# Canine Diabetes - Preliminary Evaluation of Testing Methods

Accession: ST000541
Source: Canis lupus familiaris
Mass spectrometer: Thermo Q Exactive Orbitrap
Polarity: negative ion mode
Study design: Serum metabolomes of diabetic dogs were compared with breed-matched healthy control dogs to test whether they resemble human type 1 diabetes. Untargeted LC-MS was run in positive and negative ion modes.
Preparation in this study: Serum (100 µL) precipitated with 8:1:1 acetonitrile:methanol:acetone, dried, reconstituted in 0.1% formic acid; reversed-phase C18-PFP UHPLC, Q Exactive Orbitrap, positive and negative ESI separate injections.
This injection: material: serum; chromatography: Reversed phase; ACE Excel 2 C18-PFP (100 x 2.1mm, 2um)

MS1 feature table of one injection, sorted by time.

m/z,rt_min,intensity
128.0354,1.25,1.2e5
173.0090,1.25,1.1e5
112.0040,1.25,6.8e4
88.9013,1.25,6.1e4
199.0217,1.25,5.0e4
330.9591,1.25,4.7e4
172.9766,1.25,4.0e4
169.0618,1.26,1.5e5
324.0935,1.26,1.4e5
198.0214,1.26,4.8e4
196.9568,1.26,4.1e4
176.0565,1.26,3.1e4
286.9694,1.27,5.7e4
124.0403,1.27,3.3e4
197.8080,1.29,1.8e5
165.0226,1.29,1.5e5
247.0569,1.29,1.5e5
199.8050,1.29,9.3e4
148.0251,1.29,5.4e4
299.0857,1.29,4.7e4
145.0618,1.29,3.8e4
96.0088,1.29,3.6e4
277.0675,1.30,3.5e5
299.0496,1.30,1.1e5
175.0244,1.30,7.5e4
146.0282,1.30,7.2e4
317.0300,1.30,4.5e4
245.0306,1.30,4.5e4
285.0388,1.30,3.7e4
223.0461,1.30,3.5e4
257.8191,1.31,8.0e4
195.8109,1.32,1.3e5
255.8221,1.32,7.1e4
307.1145,1.32,6.8e4
347.0734,1.32,5.4e4
303.0829,1.32,4.3e4
129.0306,1.32,3.2e4
146.0459,1.34,3.3e5
192.0336,1.34,3.2e5
246.0415,1.34,8.9e4
180.0501,1.34,5.5e4
152.0023,1.34,3.9e4
221.0302,1.35,1.3e5
166.9244,1.35,5.9e4
184.0362,1.35,5.8e4
311.0255,1.35,3.8e4
351.0567,1.37,2.3e5
145.0255,1.37,1.1e5
103.0146,1.37,1.0e5
180.0337,1.37,7.0e4
136.9323,1.37,4.6e4
92.0251,1.37,4.2e4
111.0199,1.38,4.3e5
291.0834,1.38,3.4e5
245.0778,1.38,2.5e5
169.0176,1.38,8.2e4
173.0202,1.38,4.1e4
164.9567,1.38,4.0e4
170.8333,1.38,3.5e4
100.0400,1.38,3.1e4
335.0733,1.39,1.8e5
206.0127,1.39,3.8e4
359.0707,1.39,3.6e4
197.0223,1.39,3.3e4
278.0014,1.40,2.6e5
132.9950,1.40,1.9e5
164.0387,1.40,1.8e5
321.9913,1.40,1.1e5
273.9168,1.40,6.9e4
175.0723,1.40,6.1e4
284.0185,1.40,5.8e4
215.0673,1.40,5.8e4
131.9987,1.40,5.4e4
345.9892,1.40,4.7e4
291.9584,1.40,4.5e4
288.9498,1.40,4.3e4
267.9724,1.40,3.9e4
138.0309,1.40,3.5e4
133.0507,1.42,2.5e5
210.9722,1.42,9.9e4
293.9741,1.42,8.5e4
260.0208,1.42,7.8e4
206.0023,1.42,6.4e4
266.9449,1.42,6.0e4
283.9450,1.42,3.7e4
209.9758,1.42,3.6e4
301.9819,1.42,3.5e4
94.9804,1.42,3.1e4
275.9132,1.42,3.0e4
195.0333,1.43,8.0e4
131.0462,1.43,6.5e4
236.0598,1.43,6.5e4
126.9360,1.43,5.3e4
330.9230,1.43,3.1e4
311.0498,1.44,1.8e5
341.0289,1.44,1.7e5
355.0395,1.44,1.2e5
153.0305,1.44,1.1e5
305.0629,1.44,5.5e4
301.0209,1.44,5.1e4
373.0194,1.44,4.7e4
160.0250,1.44,4.3e4
139.0150,1.44,4.0e4
241.0465,1.44,4.0e4
88.0400,1.44,3.4e4
184.9702,1.44,3.0e4
344.8797,1.46,5.2e4
284.9177,1.46,4.3e4
299.9174,1.46,3.6e4
129.0306,1.46,3.6e4
374.9125,1.46,3.5e4
231.8947,1.46,3.1e4
204.0876,1.47,1.9e5
89.0755,1.47,6.4e4
223.0758,1.47,6.1e4
88.9012,1.47,3.7e4
132.0667,1.48,8.9e4
231.9782,1.48,4.9e4
224.9627,1.48,4.0e4
178.9491,1.48,3.1e4
197.8079,1.49,1.5e5
195.8109,1.49,1.3e5
222.9356,1.49,1.2e5
257.8190,1.49,9.9e4
199.8050,1.49,7.2e4
180.8998,1.49,4.7e4
204.9796,1.51,1.3e5
255.8220,1.51,9.5e4
185.0566,1.51,6.8e4
157.9787,1.51,3.3e4
259.8162,1.51,3.3e4
203.9831,1.51,3.3e4
124.0076,1.52,3.7e4
298.9168,1.54,2.4e5
135.0122,1.54,1.2e5
178.9775,1.55,6.6e4
168.0303,1.56,6.0e4
212.0200,1.56,5.5e4
124.0404,1.56,4.2e4
206.9725,1.56,3.4e4
166.0145,1.56,3.1e4
217.0828,1.58,4.0e4
119.0349,1.58,3.9e4
248.9602,1.58,3.3e4
386.0816,1.59,4.1e5
301.0678,1.59,3.9e5
591.1903,1.59,3.8e5
390.0789,1.59,2.5e5
300.0836,1.59,2.5e5
334.0892,1.59,2.4e5
408.0891,1.59,2.4e5
416.0617,1.59,2.2e5
340.0759,1.59,2.0e5
440.1421,1.59,1.9e5
430.0716,1.59,1.8e5
316.0788,1.59,1.7e5
347.0730,1.59,1.4e5
581.1614,1.59,1.2e5
335.0835,1.59,1.2e5
399.0342,1.59,8.6e4
545.1843,1.59,8.5e4
256.0936,1.59,8.2e4
356.0508,1.59,7.6e4
406.1463,1.59,7.5e4
270.0734,1.59,6.9e4
398.0519,1.59,6.8e4
360.0685,1.59,6.7e4
376.0532,1.59,6.0e4
373.0996,1.59,5.7e4
140.0464,1.59,5.0e4
438.0444,1.59,5.0e4
329.0628,1.59,5.0e4
202.0722,1.59,5.0e4
408.0636,1.59,5.0e4
191.0199,1.59,4.8e4
248.0773,1.59,4.8e4
238.0489,1.59,4.5e4
121.0296,1.59,4.5e4
302.1000,1.59,4.4e4
372.0142,1.59,4.3e4
448.0521,1.59,4.0e4
458.0671,1.59,4.0e4
304.9141,1.59,4.0e4
413.0436,1.59,3.9e4
138.0308,1.59,3.5e4
444.0572,1.59,3.5e4
406.0725,1.59,3.3e4
303.0831,1.59,3.1e4
306.0494,1.59,3.0e4
167.0461,1.60,3.1e5
139.0513,1.60,1.3e5
121.0407,1.60,1.0e5
235.0336,1.60,7.5e4
257.0418,1.60,7.2e4
173.0568,1.60,6.5e4
80.0499,1.60,5.1e4
279.0230,1.60,4.1e4
286.9954,1.60,3.9e4
201.0386,1.60,3.3e4
152.0352,1.60,3.1e4
